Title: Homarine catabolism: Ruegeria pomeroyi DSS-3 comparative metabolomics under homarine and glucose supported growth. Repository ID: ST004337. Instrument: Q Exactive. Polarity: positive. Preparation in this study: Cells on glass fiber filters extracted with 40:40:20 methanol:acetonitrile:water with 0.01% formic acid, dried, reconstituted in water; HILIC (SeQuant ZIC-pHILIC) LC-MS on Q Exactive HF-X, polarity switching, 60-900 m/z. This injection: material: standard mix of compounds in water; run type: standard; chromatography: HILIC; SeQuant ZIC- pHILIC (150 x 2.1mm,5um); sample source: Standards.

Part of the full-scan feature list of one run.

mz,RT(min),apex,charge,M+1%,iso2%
97.992,12.38,2.0e5,-,-,-
118.065,12.46,4.6e5,-,-,-
261.037,12.69,1.9e5,-,-,-
365.105,12.71,1.5e6,1,14,3
360.150,12.71,5.2e5,1,14,3
278.064,12.72,1.8e5,-,-,-
428.037,12.79,3.3e5,1,13,3
118.065,12.84,4.0e5,-,-,-
118.065,13.07,4.2e5,-,-,-
584.089,13.10,8.0e5,1,20,-
118.065,13.12,4.4e5,-,-,-
405.009,13.12,2.7e5,1,11,3
118.065,13.33,4.1e5,-,-,-
364.065,13.43,8.6e5,1,10,-
278.063,13.49,2.1e5,1,7,-
283.019,13.51,1.9e5,1,8,-
141.051,13.53,2.5e5,-,-,-
570.999,13.58,1.9e5,-,-,-
94.046,13.59,1.8e5,-,-,-
123.055,13.66,3.1e5,-,-,-
744.083,13.67,6.5e5,1,26,8
223.075,13.67,2.1e5,-,-,-
165.067,13.69,2.0e5,-,-,-
123.055,13.77,3.8e5,1,7,-
146.117,13.86,3.5e7,1,8,-
87.045,13.86,2.4e6,1,5,-
228.196,13.87,2.6e5,-,-,-
60.058,13.87,1.9e5,-,-,-
118.065,13.91,4.9e5,-,-,-
60.058,13.94,1.9e5,-,-,-
613.159,13.97,3.2e5,1,25,-
691.102,13.98,4.5e5,1,23,6
133.028,13.98,2.0e5,-,-,-
244.024,14.03,2.3e5,-,-,-
118.065,14.06,5.1e5,-,-,-
87.092,14.14,4.2e5,-,-,-
73.077,14.14,3.6e5,-,-,-
101.071,14.14,3.4e5,-,-,-
75.056,14.14,1.8e5,-,-,-
118.065,14.81,4.1e5,-,-,-
118.065,15.03,4.0e5,-,-,-
118.065,15.13,4.6e5,-,-,-
118.065,15.51,4.7e5,-,-,-
118.065,15.69,5.1e5,-,-,-
118.065,16.13,5.4e5,-,-,-
128.954,16.31,1.9e5,-,-,-
122.006,16.49,1.8e5,-,-,-
118.065,17.26,4.9e5,-,-,-
118.065,17.34,5.0e5,-,-,-
94.046,17.35,2.1e5,-,-,-
130.086,17.62,3.4e5,1,8,-
189.160,17.64,1.7e7,1,10,-
118.065,17.70,5.3e5,-,-,-
94.046,17.70,2.3e5,-,-,-
122.006,17.70,1.8e5,-,-,-
118.065,17.78,5.1e5,-,-,-
74.097,17.81,1.0e6,-,-,-
118.065,18.20,5.2e5,-,-,-
60.058,18.20,2.1e5,-,-,-
118.065,18.27,5.1e5,-,-,-
122.006,18.42,1.8e5,-,-,-
118.065,18.47,4.9e5,-,-,-
94.046,18.71,2.4e5,-,-,-
104.071,18.73,3.9e5,-,-,-
104.107,18.77,5.6e6,1,0,-
60.064,18.77,7.6e5,-,-,-
105.111,18.77,3.2e5,1,5,-
60.058,18.77,2.2e5,-,-,-
118.065,18.87,5.6e5,-,-,-
118.065,19.04,5.7e5,-,-,-
104.071,19.09,3.7e5,-,-,-
94.046,19.09,2.3e5,-,-,-
104.071,19.34,3.7e5,-,-,-
60.058,19.36,2.2e5,-,-,-
60.058,20.00,2.2e5,-,-,-
60.082,20.36,7.7e5,1,10,-
60.058,20.49,2.1e5,1,9,-
60.058,20.52,1.9e5,-,-,-
60.058,20.63,2.1e5,-,-,-
122.006,20.71,1.8e5,-,-,-
60.058,20.81,1.9e5,-,-,-
60.058,20.92,1.9e5,-,-,-
60.058,20.98,2.3e5,-,-,-
118.065,21.06,5.5e5,-,-,-
60.058,21.09,2.0e5,-,-,-
60.058,21.33,2.2e5,-,-,-
60.058,21.69,2.2e5,-,-,-
60.058,21.88,2.0e5,-,-,-
118.065,21.93,6.9e5,-,-,-
122.006,21.93,2.1e5,-,-,-
60.058,22.20,1.9e5,-,-,-
149.023,22.29,3.6e5,-,-,-
60.058,22.31,2.1e5,-,-,-
118.065,22.40,5.8e5,-,-,-
118.065,22.83,6.4e5,-,-,-
181.031,23.17,2.8e5,-,-,-
122.006,23.22,2.3e5,-,-,-
118.065,23.27,6.8e5,-,-,-
123.040,23.28,4.2e6,1,13,-
95.050,23.30,2.0e5,-,-,-
166.046,23.31,2.9e5,1,16,-
139.018,23.37,1.6e6,1,5,-
143.040,23.37,3.2e5,-,-,-
60.058,23.37,1.9e5,-,-,-
164.067,23.39,4.6e6,1,10,14
180.044,23.39,7.9e5,-,-,-
197.008,23.39,3.0e5,-,-,-
125.038,23.45,6.5e5,-,-,-
118.065,23.47,8.8e5,-,-,-
87.056,23.50,1.9e5,-,-,-
88.076,23.51,1.9e5,-,-,-
95.050,23.53,2.8e5,-,-,-
88.076,23.66,2.0e5,-,-,-
94.046,23.69,3.3e5,-,-,-
113.071,23.69,2.0e5,-,-,-
118.065,23.75,8.4e5,-,-,-
118.065,23.86,8.4e5,-,-,-
94.046,23.88,3.9e5,-,-,-
114.092,23.92,4.1e5,-,-,-
113.071,23.96,2.7e5,-,-,-
93.022,23.97,2.0e5,-,-,-
182.077,24.00,1.0e6,-,-,-
161.050,24.00,1.8e5,-,-,-
140.082,24.03,3.3e5,-,-,-
143.040,24.05,2.9e5,-,-,-
142.052,24.06,2.4e5,-,-,-
97.992,24.09,1.0e6,1,3,-
118.065,24.09,9.6e5,-,-,-
151.035,24.11,2.2e5,-,-,-
141.051,24.24,1.9e6,-,-,-
118.065,24.31,9.4e5,-,-,-
116.002,24.31,3.0e5,-,-,-
126.103,24.33,5.9e5,-,-,-
118.065,24.36,9.6e5,-,-,-
82.014,24.36,3.5e5,-,-,-
143.040,24.37,2.3e5,-,-,-
118.035,24.42,2.7e5,-,-,-
83.061,24.45,4.3e5,-,-,-
157.028,24.56,3.4e5,-,-,-
118.065,24.58,9.7e5,-,-,-
104.071,24.58,3.9e5,-,-,-
116.002,24.58,3.0e5,-,-,-
87.092,24.63,9.7e5,-,-,-
100.025,24.63,8.2e5,-,-,-
111.092,24.63,4.5e5,-,-,-
118.035,24.66,2.7e5,-,-,-
118.035,24.72,3.0e5,-,-,-
118.065,24.75,1.0e6,-,-,-
74.097,24.76,6.0e5,-,-,-
87.092,24.76,5.5e5,-,-,-
130.098,24.84,2.1e5,-,-,-
159.061,24.90,3.5e5,-,-,-
122.006,24.91,2.2e5,-,-,-
94.046,24.93,2.8e5,-,-,-
